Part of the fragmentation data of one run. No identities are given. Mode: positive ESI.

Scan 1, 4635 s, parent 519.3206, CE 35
strong (>30%): 501.440
medium (5-30%): 184.975

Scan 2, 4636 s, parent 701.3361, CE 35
strong (>30%): 553.340
medium (5-30%): 391.401 539.543 571.435
weak (<5%): 467.365 570.690 625.484 683.555

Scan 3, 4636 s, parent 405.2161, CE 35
strong (>30%): 387.230
medium (5-30%): 189.085 257.217 274.166 275.270 291.199 307.337 309.332 317.161 335.178 341.236 359.245 369.334 377.299
weak (<5%): 229.257 273.235 277.098 345.144

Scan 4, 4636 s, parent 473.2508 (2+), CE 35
strong (>30%): 464.180
medium (5-30%): 375.480 396.099 399.472 431.062 435.335 455.432
weak (<5%): 309.257 390.307 392.586 398.849 407.857 408.540 413.214 437.221 454.604 465.008 571.324

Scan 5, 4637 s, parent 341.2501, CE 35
strong (>30%): 323.263
weak (<5%): 121.094 135.123 149.167 161.123 247.299 299.321

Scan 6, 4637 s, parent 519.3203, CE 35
strong (>30%): 185.023 501.439

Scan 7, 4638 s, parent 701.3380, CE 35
strong (>30%): 553.449
medium (5-30%): 391.442 539.543 552.426 571.462 625.344
weak (<5%): 467.302 683.494

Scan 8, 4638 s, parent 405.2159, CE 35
strong (>30%): 387.298
medium (5-30%): 189.140 257.201 273.178 275.204 277.318 291.307 307.065 309.233 317.203 335.328 341.206 359.342 369.322 377.356
weak (<5%): 274.213 289.323 345.319

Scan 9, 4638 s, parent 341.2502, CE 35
strong (>30%): 323.258
medium (5-30%): 247.253
weak (<5%): 121.093 135.123 161.149 305.350

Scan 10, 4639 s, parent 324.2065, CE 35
strong (>30%): 268.168
weak (<5%): 212.126

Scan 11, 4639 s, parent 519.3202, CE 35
strong (>30%): 185.084 501.456
weak (<5%): 500.501

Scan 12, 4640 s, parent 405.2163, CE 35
strong (>30%): 387.248
medium (5-30%): 189.096 257.233 273.267 275.322 277.112 291.255 307.255 317.203 335.228 341.257 359.284 369.315 377.351
weak (<5%): 274.230 289.210 309.315 345.224

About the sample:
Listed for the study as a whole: Petroselinum crispum, blank sample
MS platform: LTQ-FT (Thermo Fisher Scientific)
Run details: treatment: cultivation shelf grown, 15N labeled; tissue: root; cultivar: Paramount
Title: LC-MS analysis of parsley
Repository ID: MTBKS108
